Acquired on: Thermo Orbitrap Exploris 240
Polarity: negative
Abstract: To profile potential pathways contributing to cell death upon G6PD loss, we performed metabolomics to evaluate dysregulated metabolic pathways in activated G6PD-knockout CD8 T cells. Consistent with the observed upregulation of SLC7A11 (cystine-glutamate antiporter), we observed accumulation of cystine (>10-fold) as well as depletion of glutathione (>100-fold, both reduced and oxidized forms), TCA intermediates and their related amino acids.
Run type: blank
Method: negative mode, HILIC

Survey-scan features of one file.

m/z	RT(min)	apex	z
349.130	5.91	5.5e3	-
162.982	5.91	4.7e3	-
402.866	5.91	3.8e3	-
223.072	5.93	3.8e3	-
376.862	5.96	1.1e4	-
339.927	5.96	9.0e3	-
393.156	5.96	3.8e3	-
240.005	5.99	6.1e3	-
233.085	5.99	3.4e3	-
163.113	6.02	4.5e3	-
406.868	6.02	4.1e3	-
387.004	6.02	3.8e3	-
343.898	6.08	7.2e3	-
341.923	6.08	3.7e3	-
363.906	6.10	4.3e3	-
425.863	6.13	4.0e3	-
423.873	6.19	4.9e3	-
252.899	6.19	3.3e3	-
318.877	6.22	6.7e3	-
312.172	6.22	4.4e3	-
74.962	6.24	1.4e4	-
197.097	6.24	6.5e3	-
161.022	6.24	4.7e3	-
331.301	6.24	3.4e3	-
207.139	6.24	3.4e3	-
224.072	6.27	5.0e3	-
422.852	6.27	4.8e3	-
360.935	6.27	3.3e3	-
305.140	6.27	3.3e3	-
213.964	6.30	9.5e3	-
256.913	6.30	7.0e3	-
162.019	6.30	4.0e3	-
326.918	6.30	3.9e3	-
283.932	6.30	3.6e3	-
140.934	6.33	9.7e3	-
111.947	6.33	4.5e3	-
142.051	6.33	4.3e3	-
178.973	6.36	8.8e3	-
282.252	6.36	5.3e3	-
299.971	6.36	5.1e3	-
321.954	6.36	4.5e3	-
223.134	6.39	4.6e3	-
196.025	6.39	3.9e3	-
285.271	6.39	3.9e3	-
208.934	6.41	1.0e4	-
312.908	6.41	8.4e3	-
141.011	6.41	7.9e3	-
182.009	6.41	5.5e3	-
99.008	6.41	4.1e3	-
504.836	6.41	3.6e3	-
314.905	6.41	3.6e3	-
316.879	6.44	1.9e4	1
94.979	6.44	1.7e4	-
281.151	6.44	8.0e3	-
394.856	6.44	5.3e3	-
186.158	6.44	4.0e3	-
406.868	6.44	3.8e3	-
146.025	6.47	1.2e4	-
258.150	6.47	6.9e3	-
234.158	6.47	4.8e3	-
248.973	6.50	3.7e4	-
188.905	6.50	3.0e4	-
284.965	6.50	9.8e3	-
197.014	6.50	3.6e3	-
222.990	6.53	1.0e4	-
194.082	6.53	8.8e3	-
289.891	6.53	4.6e3	-
236.105	6.53	4.2e3	-
524.828	6.53	4.0e3	-
250.906	6.53	4.0e3	-
131.035	6.53	3.4e3	-
322.950	6.56	1.7e4	-
297.243	6.56	1.6e4	-
147.093	6.56	4.2e3	-
422.909	6.56	4.0e3	-
342.301	6.56	3.5e3	-
179.038	6.58	3.5e4	-
299.202	6.58	6.5e3	-
221.081	6.58	5.8e3	-
344.931	6.58	5.7e3	-
362.942	6.58	5.6e3	-
79.957	6.58	5.4e3	-
313.909	6.58	4.8e3	-
168.030	6.58	4.7e3	-
206.942	6.58	3.8e3	-
221.154	6.58	3.5e3	-
223.072	6.58	3.4e3	-
205.160	6.61	5.5e4	-
418.325	6.61	1.2e4	-
389.291	6.61	9.5e3	-
117.056	6.61	6.6e3	-
185.963	6.61	5.3e3	-
214.189	6.61	5.1e3	-
197.154	6.61	4.3e3	-
442.862	6.61	4.0e3	-
255.241	6.61	3.9e3	-
301.967	6.61	3.8e3	-
326.188	6.61	3.7e3	-
372.877	6.61	3.6e3	-
374.291	6.64	2.1e4	-
152.035	6.64	7.4e3	-
158.944	6.64	6.8e3	-
299.259	6.64	6.3e3	-
76.959	6.64	5.7e3	-
192.030	6.64	4.6e3	-
223.919	6.64	4.5e3	-
278.895	6.64	3.8e3	-
241.001	6.67	2.1e4	-
269.212	6.67	1.3e4	-
257.240	6.67	4.7e3	-
150.002	6.67	4.7e3	-
340.858	6.67	4.2e3	-
315.883	6.67	3.7e3	-
196.910	6.67	3.5e3	-
346.259	6.70	1.5e4	-
146.966	6.70	1.3e4	-
338.861	6.70	9.3e3	-
311.223	6.70	7.0e3	-
378.853	6.70	6.0e3	-
239.067	6.70	5.8e3	-
183.139	6.70	4.0e3	-
277.144	6.70	4.0e3	-
255.197	6.70	3.6e3	-
244.171	6.70	3.5e3	-
262.983	6.72	1.9e4	-
271.228	6.72	9.9e3	-
253.144	6.72	8.8e3	-
122.025	6.72	7.3e3	-
330.919	6.72	5.5e3	-
241.181	6.72	5.4e3	-
384.924	6.72	5.4e3	-
261.987	6.72	4.6e3	-
324.958	6.72	4.5e3	-
137.024	6.72	4.2e3	-
159.009	6.75	3.0e4	-
101.981	6.75	1.3e4	-
286.239	6.75	1.2e4	-
119.947	6.75	1.0e4	-
227.165	6.75	7.5e3	-
225.149	6.75	5.8e3	-
167.952	6.75	5.1e3	-
207.139	6.75	4.1e3	-
417.322	6.78	5.6e4	-
83.025	6.78	4.0e4	-
207.945	6.78	1.6e4	-
140.919	6.78	1.2e4	-
248.895	6.78	8.0e3	-
224.981	6.78	7.2e3	-
268.155	6.78	6.3e3	-
176.975	6.78	5.9e3	-
230.916	6.78	4.9e3	-
255.224	6.78	4.0e3	-
250.145	6.81	2.4e4	-
218.976	6.81	1.5e4	-
213.149	6.81	1.5e4	-
118.952	6.81	1.3e4	-
243.196	6.81	6.5e3	-
283.191	6.81	5.4e3	-
179.071	6.81	4.3e3	-
163.026	6.81	4.3e3	-
196.900	6.84	9.6e3	-
180.030	6.84	8.4e3	-
402.322	6.84	6.2e3	-
141.092	6.84	6.1e3	-
144.111	6.84	5.8e3	-
160.911	6.84	5.4e3	-
169.123	6.84	4.6e3	-
197.020	6.84	4.5e3	-
156.005	6.84	4.3e3	-
167.997	6.84	4.3e3	-
244.972	6.84	3.7e3	-
180.926	6.86	5.1e4	-
165.055	6.86	2.4e4	-
199.134	6.86	2.3e4	-
182.923	6.86	1.4e4	-
142.917	6.86	1.4e4	-
313.238	6.86	1.3e4	-
187.061	6.86	1.2e4	-
149.024	6.86	1.1e4	-
202.999	6.86	9.6e3	-
391.288	6.86	8.5e3	-
196.098	6.86	7.4e3	-
229.181	6.86	7.3e3	-
236.165	6.86	5.5e3	-
375.294	6.86	4.3e3	-
163.076	6.86	3.8e3	-
129.092	6.89	7.7e4	-
235.181	6.89	4.3e4	1
315.254	6.89	1.3e4	-
180.991	6.89	8.2e3	-
164.035	6.89	8.2e3	-
241.144	6.89	8.0e3	-
72.993	6.89	7.2e3	-
167.035	6.89	5.4e3	-
240.160	6.89	4.8e3	-
206.020	6.89	4.6e3	-
92.928	6.89	3.9e3	-
120.949	6.89	3.4e3	-
215.165	6.92	2.5e4	-
285.207	6.92	1.1e4	-
